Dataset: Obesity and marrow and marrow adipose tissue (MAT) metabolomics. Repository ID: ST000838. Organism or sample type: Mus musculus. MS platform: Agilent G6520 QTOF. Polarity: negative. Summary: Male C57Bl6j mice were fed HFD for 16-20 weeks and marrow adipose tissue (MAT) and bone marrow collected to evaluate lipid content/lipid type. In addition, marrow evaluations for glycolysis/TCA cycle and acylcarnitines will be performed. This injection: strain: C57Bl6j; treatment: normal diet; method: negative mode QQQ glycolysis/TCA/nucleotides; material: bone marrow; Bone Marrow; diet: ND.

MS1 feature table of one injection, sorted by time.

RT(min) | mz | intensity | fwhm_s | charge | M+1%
7.38 | 799.417 | 1.8e3 | 18 | - | -
7.38 | 964.314 | 1.7e3 | 59 | - | -
7.38 | 214.839 | 1.3e3 | 66 | - | -
7.38 | 1022.272 | 1.1e3 | 26 | - | -
7.38 | 269.984 | 1.1e3 | 15 | - | -
7.42 | 278.121 | 1.1e3 | 14 | - | -
7.43 | 114.022 | 3.1e3 | 62 | - | -
7.43 | 155.065 | 2.7e3 | 67 | - | -
7.43 | 480.797 | 1.1e3 | 11 | - | -
7.45 | 892.503 | 1.5e3 | 57 | - | -
7.45 | 593.570 | 1.2e3 | 24 | - | -
7.47 | 890.506 | 1.8e3 | 30 | - | -
7.48 | 189.029 | 2.6e3 | 17 | - | -
7.48 | 888.507 | 1.4e3 | 45 | - | -
7.48 | 422.839 | 1.1e3 | 41 | - | -
7.48 | 714.632 | 1.1e3 | 47 | - | -
7.50 | 113.037 | 5.2e3 | 58 | - | -
7.57 | 591.672 | 1.2e3 | 14 | - | -
7.58 | 589.666 | 1.2e3 | 16 | - | -
7.60 | 191.007 | 1.1e3 | 41 | - | -
7.62 | 272.007 | 1.9e3 | 20 | - | -
7.62 | 198.956 | 1.3e3 | 21 | - | -
7.65 | 119.044 | 1.0e3 | 8 | - | -
7.68 | 355.846 | 1.8e3 | 9 | - | -
7.68 | 589.673 | 1.7e3 | 17 | - | -
7.68 | 647.631 | 1.4e3 | 10 | - | -
7.68 | 239.927 | 1.4e3 | 11 | - | -
7.68 | 248.047 | 1.2e3 | 41 | - | -
7.68 | 168.993 | 1.1e3 | 17 | - | -
7.70 | 881.462 | 2.5e3 | 21 | - | -
7.70 | 357.842 | 2.5e3 | 10 | - | -
7.70 | 1117.236 | 1.6e3 | 7 | - | -
7.70 | 651.624 | 1.6e3 | 16 | - | -
7.70 | 593.669 | 1.4e3 | 11 | - | -
7.70 | 299.882 | 1.4e3 | 14 | - | -
7.70 | 473.760 | 1.3e3 | 7 | - | -
7.70 | 215.038 | 1.2e3 | 17 | - | -
7.70 | 359.840 | 1.1e3 | 15 | - | -
7.70 | 417.799 | 1.1e3 | 9 | - | -
7.70 | 723.031 | 1.0e3 | 8 | - | -
7.72 | 883.457 | 3.3e3 | 29 | - | -
7.72 | 183.965 | 3.1e3 | 7 | - | -
7.72 | 649.623 | 2.3e3 | 12 | - | -
7.72 | 355.844 | 1.8e3 | 12 | - | -
7.72 | 591.673 | 1.6e3 | 10 | - | -
7.72 | 531.719 | 1.5e3 | 11 | - | -
7.72 | 887.456 | 1.5e3 | 17 | - | -
7.72 | 297.885 | 1.3e3 | 6 | - | -
7.72 | 765.541 | 1.3e3 | 7 | - | -
7.72 | 475.756 | 1.3e3 | 9 | - | -
7.72 | 707.587 | 1.2e3 | 17 | - | -
7.73 | 129.039 | 2.2e3 | 47 | - | -
7.73 | 135.033 | 1.7e3 | 10 | - | -
7.77 | 208.936 | 2.2e3 | 26 | - | -
7.77 | 251.105 | 1.5e3 | 68 | - | -
7.77 | 232.926 | 1.3e3 | 34 | - | -
7.77 | 210.935 | 1.2e3 | 19 | - | -
7.77 | 1174.158 | 1.1e3 | 7 | - | -
7.78 | 272.006 | 1.7e3 | 11 | - | -
7.78 | 383.118 | 1.0e3 | 17 | - | -
7.80 | 217.120 | 4.0e3 | 11 | - | -
7.80 | 278.117 | 3.9e3 | 8 | - | -
7.80 | 270.977 | 3.0e3 | 5 | - | -
7.80 | 173.096 | 2.8e3 | 17 | - | -
7.80 | 221.095 | 2.0e3 | 20 | - | -
7.80 | 261.059 | 1.9e3 | 84 | - | -
7.80 | 358.001 | 1.3e3 | 7 | - | -
7.80 | 258.146 | 1.3e3 | 8 | - | -
7.80 | 226.972 | 1.1e3 | 4 | - | -
7.80 | 329.956 | 1.0e3 | 21 | - | -
7.82 | 203.102 | 2.9e3 | 5 | - | -
7.82 | 269.981 | 1.5e3 | 34 | - | -
7.82 | 230.117 | 1.1e3 | 10 | - | -
7.83 | 146.048 | 4.6e3 | 21 | - | -
7.83 | 838.403 | 4.3e3 | 7 | 1 | 50
7.83 | 160.063 | 4.3e3 | 6 | - | -
7.83 | 129.033 | 3.6e3 | 5 | - | -
7.83 | 212.023 | 3.2e3 | 76 | - | -
7.83 | 350.111 | 2.8e3 | 18 | - | -
7.83 | 244.130 | 2.8e3 | 8 | - | -
7.83 | 88.041 | 2.5e3 | 6 | - | -
7.83 | 159.078 | 2.0e3 | 16 | - | -
7.83 | 254.081 | 2.0e3 | 4 | - | -
7.83 | 276.066 | 1.7e3 | 7 | - | -
7.83 | 116.037 | 1.7e3 | 8 | - | -
7.83 | 302.118 | 1.7e3 | 9 | - | -
7.83 | 174.018 | 1.3e3 | 5 | - | -
7.85 | 89.025 | 5.0e3 | 7 | - | -
7.85 | 250.837 | 3.8e3 | 4 | - | -
7.85 | 185.015 | 3.6e3 | 10 | - | -
7.85 | 252.833 | 2.4e3 | 4 | - | -
7.85 | 119.038 | 2.0e3 | 17 | - | -
7.85 | 103.041 | 1.6e3 | 7 | - | -
7.85 | 135.039 | 1.5e3 | 11 | - | -
7.85 | 115.024 | 1.5e3 | 6 | - | -
7.85 | 896.357 | 1.2e3 | 6 | - | -
7.85 | 593.375 | 1.2e3 | 7 | - | -
7.87 | 256.853 | 4.4e3 | 8 | - | -
7.87 | 258.850 | 4.3e3 | 7 | - | -
7.87 | 226.925 | 3.7e3 | 4 | - | -
